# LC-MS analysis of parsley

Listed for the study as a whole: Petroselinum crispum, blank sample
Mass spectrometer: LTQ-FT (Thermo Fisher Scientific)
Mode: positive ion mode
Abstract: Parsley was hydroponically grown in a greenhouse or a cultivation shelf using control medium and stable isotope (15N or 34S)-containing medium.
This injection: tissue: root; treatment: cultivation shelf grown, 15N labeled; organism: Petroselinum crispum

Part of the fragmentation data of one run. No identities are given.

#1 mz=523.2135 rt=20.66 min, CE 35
m/z,Intensity
183.0491,100
164.9349,20
505.1694,9
272.1822,5

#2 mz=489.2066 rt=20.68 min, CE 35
m/z,Intensity
359.2087,100
148.8258,6
277.0959,5
401.0487,4

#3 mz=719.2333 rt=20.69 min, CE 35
m/z,Intensity
348.8590,100
379.1537,86
394.9765,62
701.3526,48

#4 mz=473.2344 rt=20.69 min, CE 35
m/z,Intensity
456.3980,100
175.0756,43
294.1418,43
311.9553,40
222.8705,38
222.1964,35
266.2368,31
427.9424,29
323.9807,25
164.0210,24
390.2431,24
265.0192,19

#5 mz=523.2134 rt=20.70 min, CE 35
m/z,Intensity
183.0789,100
353.2545,11
165.0585,9
361.0203,5
352.4233,4
393.2105,4
271.9160,4

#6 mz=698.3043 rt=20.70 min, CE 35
m/z,Intensity
507.2032,100

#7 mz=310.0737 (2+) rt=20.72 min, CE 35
m/z,Intensity
359.1216,100
130.8729,94
301.0329,91
489.1616,63
278.0157,55
272.0016,35
244.9998,34
543.2856,17
358.1150,15
488.1498,15
413.1881,13
385.1112,7
262.9601,3
181.0411,3
542.3464,3

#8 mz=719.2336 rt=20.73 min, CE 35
m/z,Intensity
526.9158,100
643.0487,46
595.4027,43

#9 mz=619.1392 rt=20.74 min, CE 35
m/z,Intensity
489.1224,100
359.1213,74
601.2509,20
471.1872,6
358.1961,5
413.1658,5

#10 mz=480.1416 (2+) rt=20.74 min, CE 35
m/z,Intensity
310.2301,100
309.5555,47
278.2037,6

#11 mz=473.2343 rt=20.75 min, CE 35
m/z,Intensity
265.0950,100
429.9990,96
369.1180,86
260.2651,85
311.0731,51
252.8958,41

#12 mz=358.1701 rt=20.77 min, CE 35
m/z,Intensity
340.6773,100
294.9866,99
258.7405,43
294.3577,37
208.9956,11
150.0307,4
258.1188,4
